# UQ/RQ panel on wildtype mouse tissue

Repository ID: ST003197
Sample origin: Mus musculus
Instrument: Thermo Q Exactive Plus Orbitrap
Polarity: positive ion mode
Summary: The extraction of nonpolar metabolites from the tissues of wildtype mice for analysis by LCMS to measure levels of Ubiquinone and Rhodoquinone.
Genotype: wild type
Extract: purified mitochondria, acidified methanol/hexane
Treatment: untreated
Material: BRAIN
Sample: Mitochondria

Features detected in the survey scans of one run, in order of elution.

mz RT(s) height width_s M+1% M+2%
969.488 656 4.2e4 8 - -
805.441 656 3.2e4 8 - -
848.457 656 2.4e4 4 70 -
946.489 656 6.2e4 10 66 -
893.447 656 3.6e4 10 - -
939.454 656 2.5e4 5 - -
967.483 656 5.3e4 10 - -
823.445 656 2.2e4 1 - -
868.457 656 9.5e4 9 - -
846.450 657 2.9e4 6 - -
884.520 657 2.8e4 2 - -
944.485 657 1.1e5 12 - -
894.455 657 3.4e4 9 - -
945.487 657 1.1e5 10 - -
822.453 657 3.3e4 6 - -
862.492 657 2.6e4 3 - -
824.457 657 2.5e4 5 - -
968.487 657 4.8e4 10 - -
871.444 657 2.9e4 8 - -
842.578 657 2.7e4 3 - -
891.606 657 2.4e4 1 - -
908.632 658 4.1e4 4 - -
870.451 658 6.4e4 10 - -
892.443 658 4.0e4 9 - -
939.464 658 2.2e4 3 90 -
822.620 659 2.5e4 1 - -
770.596 659 2.4e4 14 - -
863.560 659 4.3e4 2 - -
884.525 659 2.4e4 3 - -
869.453 659 7.6e4 11 - -
826.569 659 2.5e4 3 - -
927.536 660 2.3e4 3 - -
881.595 660 2.3e4 1 - -
903.565 660 3.0e4 2 - -
842.590 661 2.5e4 13 42 -
732.547 661 2.3e4 1 - -
892.466 662 2.4e4 4 - -
891.603 662 2.7e4 3 - -
833.727 662 2.3e4 7 - -
875.743 662 2.4e4 4 - -
864.550 663 2.4e4 4 - -
800.649 663 2.6e4 1 - -
822.641 664 3.0e4 8 - -
884.529 664 2.7e4 6 - -
870.439 664 2.9e4 2 - -
833.727 664 2.6e4 3 - -
914.595 664 2.3e4 1 72 -
898.731 664 2.3e4 2 - -
881.509 665 3.6e4 3 - -
950.511 665 2.3e4 19 - -
881.596 665 2.3e4 4 - -
864.560 666 2.3e4 3 - -
881.484 666 3.6e4 2 - -
874.480 667 3.0e4 21 - -
931.582 667 2.4e4 5 - -
884.518 667 2.4e4 2 - -
879.583 667 2.4e4 2 - -
732.557 667 2.2e4 13 - -
949.510 667 3.9e4 19 - -
822.635 667 3.0e4 1 - -
926.521 667 4.9e4 5 88 -
833.708 667 2.4e4 1 - -
828.543 668 2.6e4 9 - -
822.645 668 2.3e4 1 - -
854.591 668 2.5e4 6 - -
881.510 668 3.2e4 2 - -
884.526 668 2.4e4 7 - -
931.584 669 2.4e4 1 - -
762.229 670 2.3e4 2 - -
734.672 670 2.2e4 10 - -
926.533 670 5.3e4 3 - -
842.583 670 2.6e4 1 - -
854.571 671 2.6e4 2 - -
851.483 671 4.0e4 27 - -
882.482 671 2.6e4 7 - -
935.531 673 2.3e4 1 - -
926.520 673 4.7e4 6 - -
842.593 673 2.5e4 4 - -
852.536 674 2.3e4 3 - -
931.578 674 2.2e4 1 - -
864.562 675 2.7e4 7 - -
927.531 675 3.6e4 3 - -
798.525 675 2.7e4 4 - -
927.535 675 3.3e4 5 - -
854.589 676 2.6e4 5 - -
799.667 676 2.4e4 5 - -
881.593 677 3.1e4 12 - -
824.629 677 2.6e4 1 - -
833.727 677 2.5e4 9 - -
828.542 677 2.7e4 10 - -
732.555 677 2.2e4 10 - -
875.743 677 3.0e4 20 - -
826.567 678 3.4e4 31 - -
931.602 678 2.5e4 3 - -
799.668 678 2.3e4 1 - -
845.558 678 2.2e4 4 - -
884.526 678 2.8e4 12 - -
842.593 679 2.4e4 5 - -
861.534 679 2.8e4 20 - -
884.515 680 2.2e4 2 - -
799.676 680 2.2e4 10 - -
965.480 680 3.0e4 18 - -
799.665 681 2.3e4 2 - -
854.588 681 2.6e4 2 - -
914.596 682 2.7e4 13 60 -
798.530 682 2.3e4 9 - -
762.229 683 2.5e4 3 - -
867.454 683 3.1e4 17 - -
803.698 683 2.2e4 2 - -
828.544 684 2.6e4 7 - -
772.525 685 4.2e4 20 - -
891.609 685 2.5e4 8 - -
861.524 686 2.7e4 1 - -
798.526 687 2.6e4 2 - -
861.530 687 2.9e4 4 - -
854.589 687 2.5e4 6 - -
864.573 688 2.3e4 1 - -
773.516 689 2.3e4 2 - -
